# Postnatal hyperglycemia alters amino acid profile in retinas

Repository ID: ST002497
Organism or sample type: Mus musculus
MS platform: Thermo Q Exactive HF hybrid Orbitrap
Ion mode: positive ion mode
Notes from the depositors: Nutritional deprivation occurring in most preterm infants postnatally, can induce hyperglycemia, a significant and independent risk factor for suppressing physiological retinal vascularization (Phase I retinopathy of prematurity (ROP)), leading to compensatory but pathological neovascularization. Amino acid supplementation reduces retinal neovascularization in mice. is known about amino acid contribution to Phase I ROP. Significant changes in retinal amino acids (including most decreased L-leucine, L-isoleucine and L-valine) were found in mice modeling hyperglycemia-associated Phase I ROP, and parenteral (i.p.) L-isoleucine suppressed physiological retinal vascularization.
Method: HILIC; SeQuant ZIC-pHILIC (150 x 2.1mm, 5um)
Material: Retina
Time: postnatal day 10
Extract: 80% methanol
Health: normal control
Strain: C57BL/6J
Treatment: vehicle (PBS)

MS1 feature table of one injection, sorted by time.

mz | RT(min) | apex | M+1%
168.0767 | 7.35 | 1.3e5 | -
293.0741 | 7.35 | 6.8e4 | -
343.1894 | 7.35 | 5.6e4 | -
461.0255 | 7.35 | 4.6e4 | -
258.0945 | 7.35 | 4.2e4 | -
227.1137 | 7.35 | 4.0e4 | -
496.1786 | 7.35 | 3.8e4 | -
252.1440 | 7.35 | 3.5e4 | -
148.9933 | 7.35 | 3.3e4 | -
138.1157 | 7.37 | 4.1e5 | -
376.0473 | 7.37 | 2.3e5 | -
370.2333 | 7.37 | 6.7e4 | -
91.1075 | 7.37 | 6.2e4 | -
290.9800 | 7.37 | 4.4e4 | -
485.1492 | 7.37 | 3.3e4 | -
133.0990 | 7.40 | 1.6e5 | -
122.0693 | 7.40 | 1.5e5 | -
359.1033 | 7.40 | 4.1e4 | -
243.1699 | 7.42 | 1.9e5 | -
139.0896 | 7.42 | 1.2e5 | -
86.1113 | 7.42 | 1.1e5 | -
350.1917 | 7.42 | 1.0e5 | -
644.1291 | 7.42 | 1.0e5 | -
509.1599 | 7.42 | 9.6e4 | -
132.1565 | 7.42 | 6.3e4 | -
145.1051 | 7.42 | 6.1e4 | -
121.0485 | 7.45 | 1.5e5 | -
86.0828 | 7.45 | 9.7e4 | -
157.0606 | 7.45 | 7.6e4 | -
132.1843 | 7.45 | 7.5e4 | -
78.0669 | 7.45 | 5.2e4 | -
180.1455 | 7.48 | 1.4e5 | -
222.7972 | 7.48 | 1.4e5 | -
139.1491 | 7.48 | 9.0e4 | -
86.1117 | 7.48 | 8.4e4 | -
134.1085 | 7.48 | 7.1e4 | -
333.0994 | 7.48 | 5.4e4 | -
439.1930 | 7.48 | 5.0e4 | -
402.1879 | 7.48 | 4.2e4 | -
204.9263 | 7.50 | 1.3e5 | -
